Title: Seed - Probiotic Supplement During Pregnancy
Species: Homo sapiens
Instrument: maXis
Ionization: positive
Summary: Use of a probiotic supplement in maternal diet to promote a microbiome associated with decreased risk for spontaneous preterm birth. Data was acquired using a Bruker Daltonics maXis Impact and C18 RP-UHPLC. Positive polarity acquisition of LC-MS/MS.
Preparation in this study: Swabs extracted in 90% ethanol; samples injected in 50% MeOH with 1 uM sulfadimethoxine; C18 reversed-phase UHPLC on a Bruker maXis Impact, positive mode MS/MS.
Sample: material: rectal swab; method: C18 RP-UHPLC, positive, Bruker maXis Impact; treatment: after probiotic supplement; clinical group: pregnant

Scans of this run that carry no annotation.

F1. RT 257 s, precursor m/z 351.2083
97.063 2.9; 105.067 0.9; 123.039 0.6; 123.076 0.5; 128.982 0.5; 149.058 1.4; 165.085 0.6; 167.103 0.5; 181.048 0.6; 195.095 1.0; 210.108 0.7; 233.108 0.6; 251.122 0.9; 253.048 0.7; 291.115 1.4; 316.184 1.0; 333.200 5.0; 334.198 2.0; 335.175 0.7; 349.159 1.7; 349.192 10.0; 351.209 100.0

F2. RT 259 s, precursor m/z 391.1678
85.062 9.8; 97.098 10.1; 109.098 8.9; 123.078 10.8; 125.091 23.6; 127.070 7.2; 131.080 8.3; 149.093 12.0; 171.097 19.3; 227.122 13.0; 233.067 13.9; 245.135 9.8; 277.134 11.1; 373.211 7.9; 389.187 68.4; 391.166 100.0

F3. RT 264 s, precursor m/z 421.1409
79.051 1.1; 83.082 4.6; 93.068 1.1; 97.097 3.3; 98.101 1.0; 105.031 2.3; 111.076 3.3; 125.093 5.5; 135.076 1.3; 135.114 1.1; 139.072 1.9; 147.040 3.5; 153.086 2.3; 157.082 10.7; 158.082 1.8; 160.987 1.0; 171.099 7.5; 172.102 1.1; 189.107 2.5; 190.110 1.1; 191.067 3.1; 213.107 8.3; 214.110 1.6; 227.122 12.6; 228.123 1.3; 231.117 6.9; 245.133 10.8; 261.104 1.2; 305.093 3.4; 333.087 1.9; 383.202 1.7; 384.202 1.6; 401.211 2.6; 403.233 1.5; 419.234 10.9; 421.141 100.0

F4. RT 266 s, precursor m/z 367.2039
105.030 10.0; 105.066 5.7; 106.062 4.6; 133.103 4.2; 135.075 6.1; 139.074 5.4; 163.110 4.9; 169.117 4.9; 178.998 4.6; 251.122 4.7; 265.132 6.4; 337.158 5.7; 349.194 5.5; 365.127 17.6; 365.189 21.9; 365.223 27.8; 367.204 100.0

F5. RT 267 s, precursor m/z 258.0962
77.035 3.5; 105.030 55.6; 106.033 3.1; 112.987 7.6; 115.002 4.8; 116.998 2.0; 130.997 1.6; 133.013 3.9; 147.007 1.1; 147.979 7.2; 160.987 100.0; 161.992 6.2; 163.070 10.8; 164.074 1.6; 165.020 1.5; 165.991 6.5; 171.030 1.1; 173.044 3.9; 175.002 8.7; 178.997 81.7; 180.000 4.9; 180.998 1.3; 182.989 1.5; 184.000 4.0; 191.054 4.1; 193.014 5.5; 197.008 47.9; 198.011 2.6; 199.008 1.4; 211.019 1.2; 215.018 22.3; 216.023 2.3; 219.028 1.7; 229.035 1.4

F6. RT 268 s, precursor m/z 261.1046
88.077 0.7; 105.030 2.7; 106.034 2.2; 111.889 0.8; 112.990 1.4; 130.997 1.0; 133.011 0.7; 147.009 1.0; 147.981 4.2; 157.098 0.7; 160.987 13.9; 161.990 5.5; 162.992 1.0; 164.068 0.8; 164.979 2.7; 165.988 1.6; 166.998 1.2; 173.043 2.2; 175.003 1.3; 176.139 0.7; 178.997 6.3; 179.952 0.7; 180.002 3.2; 181.000 0.7; 182.991 1.5; 183.955 0.9; 191.056 1.3; 197.006 6.6; 198.012 2.4; 214.210 1.4; 215.020 2.7; 216.016 1.2; 217.011 0.7; 219.014 0.9; 238.030 0.7; 261.104 100.0

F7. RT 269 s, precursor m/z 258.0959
77.035 5.6; 105.030 53.8; 106.033 3.7; 112.987 7.1; 115.003 5.3; 116.999 4.8; 123.076 2.3; 130.999 2.2; 133.013 2.1; 144.988 1.6; 147.979 7.5; 159.044 1.4; 160.987 100.0; 161.991 5.2; 162.987 2.3; 163.071 10.3; 164.979 1.9; 165.018 1.6; 165.990 5.2; 173.045 3.8; 175.001 7.2; 178.997 76.6; 179.967 2.4; 179.999 7.5; 182.993 1.8; 183.026 1.6; 184.000 5.1; 191.055 2.2; 193.013 5.4; 197.007 52.3; 198.011 4.1; 202.011 1.8; 211.023 4.2; 215.018 26.8; 216.023 2.3; 229.036 2.6

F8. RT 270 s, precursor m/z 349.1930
79.049 2.2; 81.068 1.6; 91.053 1.9; 97.096 2.3; 99.078 1.9; 109.097 3.4; 131.083 1.4; 133.096 1.4; 137.022 1.9; 137.095 1.5; 147.114 2.7; 149.053 1.4; 155.101 1.4; 160.987 2.1; 181.046 1.4; 185.128 1.5; 195.062 1.4; 203.057 1.5; 209.112 1.4; 211.059 5.6; 229.070 4.9; 247.081 3.7; 251.088 2.5; 270.102 1.7; 287.116 2.1; 333.171 4.4; 334.168 2.0; 347.141 34.9; 347.177 7.1; 349.192 100.0

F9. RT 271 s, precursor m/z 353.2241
105.030 8.0; 125.093 3.5; 147.112 4.7; 160.987 4.8; 163.071 5.9; 247.166 3.4; 293.046 3.2; 333.204 3.4; 351.205 16.7; 353.224 100.0

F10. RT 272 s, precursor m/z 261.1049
77.037 0.9; 85.066 0.9; 92.998 0.9; 96.993 0.9; 100.996 0.8; 105.030 7.1; 106.031 2.5; 117.000 1.7; 118.004 1.2; 121.020 0.9; 130.022 0.9; 130.998 1.8; 136.084 0.8; 139.074 1.3; 147.977 2.1; 148.980 1.0; 160.987 18.6; 161.989 8.8; 162.983 1.9; 163.984 1.6; 164.978 3.7; 165.986 1.8; 166.996 1.2; 169.072 1.0; 174.048 1.1; 178.996 14.3; 180.001 3.8; 182.988 2.5; 183.992 1.5; 197.007 9.3; 198.009 5.2; 201.001 2.5; 215.017 6.1; 216.023 2.2; 219.010 2.6; 261.104 100.0

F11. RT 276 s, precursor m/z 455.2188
81.066 0.6; 83.082 0.8; 93.069 0.6; 97.098 1.5; 107.082 1.0; 109.098 0.7; 125.092 4.9; 126.095 0.6; 143.099 0.5; 147.076 0.6; 153.087 1.1; 163.072 0.7; 171.098 5.9; 189.107 2.0; 197.008 0.5; 211.090 19.4; 212.093 2.4; 227.123 0.6; 233.074 1.3; 237.085 0.6; 245.070 0.8; 245.132 10.5; 246.139 0.8; 259.086 0.9; 261.101 0.6; 267.116 22.2; 268.117 3.0; 283.082 0.6; 285.127 1.2; 381.169 0.9; 437.206 0.6; 452.262 1.5; 453.201 1.7; 453.242 0.8; 453.275 1.5; 455.219 100.0

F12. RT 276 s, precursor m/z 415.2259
79.052 2.2; 81.066 1.9; 83.047 2.9; 83.082 7.6; 89.056 3.7; 95.048 2.3; 97.099 15.3; 98.105 2.0; 105.030 18.1; 106.034 1.8; 107.083 7.3; 108.086 2.8; 113.056 5.5; 117.067 2.6; 123.081 1.9; 125.092 34.2; 126.096 4.6; 131.080 2.6; 133.097 2.6; 135.076 2.8; 149.056 100.0; 149.089 2.1; 150.061 11.5; 153.087 6.9; 159.063 3.4; 171.097 22.9; 189.109 7.0; 193.080 5.1; 203.086 2.1; 227.126 9.0; 228.128 3.3; 229.080 1.8; 233.071 2.6; 247.113 5.0; 333.163 1.8; 397.217 2.3

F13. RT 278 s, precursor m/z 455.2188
95.080 5.0; 125.094 6.8; 171.099 6.5; 205.123 4.7; 211.090 29.4; 231.083 4.6; 245.135 14.7; 261.112 6.3; 267.112 14.9; 268.122 6.3; 275.082 11.3; 285.118 5.6; 394.144 4.5; 452.260 15.1; 452.299 8.7; 453.168 7.9; 453.204 6.1; 453.238 8.3; 453.272 15.5; 455.219 100.0

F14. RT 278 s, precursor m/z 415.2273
89.055 7.3; 95.047 12.1; 97.097 7.0; 105.032 20.3; 107.082 7.7; 109.060 5.8; 115.036 7.5; 117.066 11.7; 121.060 5.6; 125.095 10.6; 129.066 7.4; 130.120 4.8; 133.097 10.8; 147.075 5.5; 149.056 100.0; 149.092 5.0; 150.058 10.3; 157.099 6.5; 175.105 25.7; 193.115 4.9; 209.113 7.3; 233.069 9.3; 234.077 5.0; 235.128 17.4; 244.137 6.0; 349.194 5.7; 399.228 5.3

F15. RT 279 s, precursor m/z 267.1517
109.022 6.1; 109.098 4.2; 131.084 4.0; 167.144 4.5; 197.003 4.3; 207.132 11.1; 267.150 100.0

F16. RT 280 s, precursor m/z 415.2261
79.051 10.3; 83.083 20.7; 93.069 6.1; 97.098 70.7; 98.102 5.5; 105.029 7.9; 107.082 16.1; 108.085 6.4; 117.067 4.7; 125.092 100.0; 126.097 8.4; 135.077 8.8; 143.104 5.2; 149.056 4.5; 153.087 10.1; 171.098 60.3; 175.107 5.0; 189.107 20.5; 209.067 4.5; 227.123 37.7; 228.127 8.7; 233.069 6.9; 302.104 5.2; 359.215 4.2; 370.199 4.9; 397.216 7.7; 415.225 35.0

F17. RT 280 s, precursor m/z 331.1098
81.069 3.3; 93.066 2.1; 95.082 2.8; 97.063 2.0; 105.030 6.9; 111.079 2.2; 119.081 3.1; 121.098 3.4; 131.081 3.8; 133.097 2.3; 135.077 3.3; 147.110 3.1; 149.054 4.9; 160.985 2.5; 227.056 2.1; 261.111 2.5; 313.208 4.4; 331.109 100.0

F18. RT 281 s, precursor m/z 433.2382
83.084 9.7; 97.097 26.5; 107.081 10.2; 111.076 5.8; 119.083 5.7; 125.092 39.2; 135.076 10.7; 136.920 7.6; 149.053 5.5; 153.088 6.1; 163.066 5.9; 171.097 40.0; 172.103 8.2; 175.107 9.2; 177.089 5.9; 189.107 9.3; 217.080 6.3; 227.122 100.0; 235.126 8.1; 245.132 33.5; 253.074 6.2; 259.087 7.5; 262.177 6.3; 293.133 14.8; 317.128 8.0; 317.166 11.3; 347.210 6.0; 375.211 7.4; 377.152 13.3; 377.226 13.2; 397.217 10.7; 415.231 8.0; 417.256 8.6; 430.253 5.5; 431.230 25.1; 431.281 15.7

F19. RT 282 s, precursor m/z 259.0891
93.065 4.6; 209.051 4.8; 259.089 100.0

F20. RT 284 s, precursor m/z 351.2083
109.099 4.0; 136.115 2.9; 149.055 3.4; 160.991 3.0; 181.047 3.5; 229.065 3.7; 267.090 4.0; 333.201 3.3; 349.191 19.5; 351.209 100.0

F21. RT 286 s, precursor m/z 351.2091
83.047 4.6; 149.057 5.6; 150.124 4.4; 163.110 4.1; 189.084 4.8; 211.140 4.4; 229.068 4.1; 251.093 5.6; 333.203 4.9; 349.192 36.6; 351.208 100.0

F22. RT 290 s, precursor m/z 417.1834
123.043 6.3; 125.092 13.7; 149.055 12.3; 213.106 14.9; 229.065 13.4; 233.072 61.2; 234.078 11.3; 247.079 8.8; 251.095 13.3; 297.161 7.6; 333.164 6.9; 347.165 6.6; 361.231 28.3; 369.185 12.6; 375.210 7.1; 387.195 10.2; 399.178 7.4; 415.202 8.1; 415.269 7.7; 417.181 100.0

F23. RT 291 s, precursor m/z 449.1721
105.030 0.5; 160.985 0.6; 167.101 0.5; 191.100 1.1; 193.116 0.9; 233.074 2.2; 233.112 0.6; 234.078 0.9; 249.142 0.5; 257.096 1.3; 259.125 0.5; 327.130 0.9; 333.089 25.0; 334.090 3.8; 335.093 0.7; 351.209 1.3; 433.257 0.6; 446.224 0.6; 447.233 2.2; 447.267 3.3; 449.172 100.0

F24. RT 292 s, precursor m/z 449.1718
95.083 0.6; 97.061 0.7; 97.098 1.4; 105.028 1.1; 107.082 0.7; 121.099 1.5; 139.109 2.3; 143.104 0.6; 149.056 2.0; 163.070 0.7; 171.098 1.5; 184.999 0.8; 185.113 1.1; 191.101 0.7; 193.117 1.1; 203.123 0.7; 227.121 3.0; 228.130 0.7; 229.063 0.9; 233.074 2.1; 241.140 2.7; 242.146 0.7; 245.131 1.1; 259.148 1.2; 327.140 1.0; 333.089 31.9; 334.091 5.1; 335.095 1.2; 351.203 0.6; 411.231 1.4; 429.236 0.8; 430.244 0.7; 446.264 0.6; 447.230 2.7; 447.264 2.0; 449.171 100.0

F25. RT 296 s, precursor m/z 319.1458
81.066 1.9; 93.069 1.9; 149.063 1.9; 197.010 2.5; 197.109 20.8; 211.094 1.9; 319.145 100.0

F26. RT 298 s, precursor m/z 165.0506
65.036 4.1; 84.956 13.3; 93.029 5.0; 105.030 4.7; 121.024 100.0; 122.030 7.2; 165.049 21.0

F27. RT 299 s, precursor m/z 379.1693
93.068 5.8; 95.082 8.7; 105.030 17.5; 123.076 17.1; 125.057 7.7; 137.057 6.6; 149.056 100.0; 150.059 14.7; 153.088 5.1; 211.090 5.4; 213.109 10.6; 253.102 6.5; 335.217 5.2; 377.188 11.2; 377.223 25.3

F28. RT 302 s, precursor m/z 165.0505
65.037 8.8; 84.957 7.5; 93.030 19.8; 105.030 16.3; 111.042 5.9; 121.024 100.0; 122.029 8.3; 129.066 4.0; 165.050 12.9

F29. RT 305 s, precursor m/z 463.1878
105.027 0.9; 125.092 0.7; 149.056 1.0; 153.121 0.8; 159.111 0.8; 163.108 0.8; 185.042 0.8; 219.087 0.7; 233.076 4.4; 251.158 1.0; 280.256 1.4; 341.153 1.0; 347.103 14.4; 348.105 1.5; 443.263 1.6; 460.276 1.1; 460.334 0.8; 461.245 3.5; 461.281 5.0; 463.187 100.0

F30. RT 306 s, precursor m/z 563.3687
123.037 0.7; 135.075 0.7; 151.069 0.7; 183.114 0.7; 188.073 0.7; 207.094 0.8; 274.185 0.8; 277.174 1.3; 319.179 0.8; 323.177 1.1; 335.178 0.6; 337.101 1.1; 337.190 0.7; 361.194 0.6; 363.201 1.8; 371.213 0.8; 377.223 0.7; 379.206 0.6; 381.274 1.3; 383.287 1.3; 403.232 0.6; 419.238 0.6; 422.256 0.6; 445.245 0.7; 447.266 2.0; 448.271 1.1; 489.281 1.2; 503.295 1.5; 505.302 2.6; 543.321 1.3; 560.321 0.8; 561.334 10.8; 563.368 100.0

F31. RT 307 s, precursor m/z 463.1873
164.915 0.6; 233.074 6.0; 234.080 0.6; 271.112 0.6; 341.150 1.5; 347.104 25.4; 348.108 5.0; 349.115 0.8; 460.268 0.6; 461.207 0.9; 461.239 1.5; 461.280 2.0; 463.187 100.0

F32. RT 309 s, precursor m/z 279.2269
79.051 4.7; 81.067 10.1; 91.050 4.1; 93.070 3.7; 95.081 7.0; 107.083 7.8; 110.104 3.4; 121.099 6.0; 123.077 3.4; 131.083 3.6; 135.114 5.8; 277.172 100.0

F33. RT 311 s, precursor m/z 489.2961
121.098 1.2; 125.092 1.2; 133.095 1.4; 134.101 1.3; 147.114 1.6; 249.145 1.3; 261.106 3.3; 277.172 3.8; 429.280 2.4; 487.225 3.5; 487.295 3.7; 489.297 100.0

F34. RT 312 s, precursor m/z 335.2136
81.066 3.9; 95.081 5.0; 107.082 4.2; 109.099 2.9; 121.097 7.7; 123.040 2.2; 123.074 1.8; 123.109 2.0; 133.097 2.1; 135.115 2.1; 141.086 2.2; 149.091 2.2; 150.994 1.9; 159.106 1.8; 163.108 2.3; 205.032 2.5; 206.952 2.2; 221.043 1.9; 269.130 7.9; 317.202 4.3; 333.164 8.1; 333.199 12.1; 335.213 100.0

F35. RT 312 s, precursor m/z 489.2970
123.076 4.3; 135.110 4.3; 235.084 5.3; 261.109 5.5; 269.131 10.0; 297.139 4.3; 317.167 9.0; 331.145 4.5; 333.201 4.2; 335.182 5.5; 487.207 5.8; 487.255 10.0; 487.294 12.8; 489.296 100.0

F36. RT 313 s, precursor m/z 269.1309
99.077 6.1; 105.029 10.3; 107.079 5.5; 108.955 6.0; 110.972 40.1; 113.022 7.9; 126.966 15.6; 129.019 8.2; 131.034 19.2; 135.029 5.7; 154.962 6.6; 159.112 6.1; 162.987 6.6; 172.971 6.8; 183.027 27.1; 189.038 9.5; 190.984 5.9; 201.039 39.3; 203.055 7.9; 211.997 5.9; 213.071 8.5; 219.050 21.5; 220.052 9.0; 267.124 8.0; 267.148 6.4; 269.130 100.0

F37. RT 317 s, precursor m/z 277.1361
67.052 5.9; 81.068 5.5; 105.031 5.5; 107.083 9.3; 109.060 6.2; 125.057 6.9; 131.082 7.5; 177.083 5.5; 192.945 6.0; 277.137 100.0

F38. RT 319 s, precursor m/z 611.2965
109.061 3.4; 125.091 3.3; 151.108 2.9; 153.086 3.8; 171.102 3.8; 197.073 2.9; 207.095 3.9; 211.090 15.0; 213.108 3.8; 227.120 7.4; 365.129 3.6; 368.203 3.1; 375.173 4.7; 423.146 2.8; 423.197 26.3; 424.190 4.1; 429.172 2.7; 437.211 11.1; 553.250 2.6; 554.270 2.9; 608.358 6.1; 609.252 4.1; 609.341 9.9; 611.297 100.0

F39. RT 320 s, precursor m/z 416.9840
149.055 1.8; 158.972 100.0; 159.977 10.4; 160.969 49.9; 161.971 5.9; 162.967 7.4; 175.037 1.2; 195.094 1.3; 227.011 2.6; 229.005 1.6; 235.094 1.3; 287.126 1.5; 359.212 2.1; 414.987 5.9; 415.202 2.3; 415.247 3.0; 415.297 27.8; 416.986 12.7

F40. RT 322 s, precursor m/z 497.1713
99.040 0.9; 109.097 0.8; 149.057 1.2; 157.080 1.9; 233.073 17.0; 234.076 0.9; 245.064 1.2; 261.104 2.5; 305.093 1.7; 353.173 0.8; 375.136 0.9; 381.088 10.0; 382.092 2.9; 494.261 0.7; 495.258 1.0; 497.171 100.0
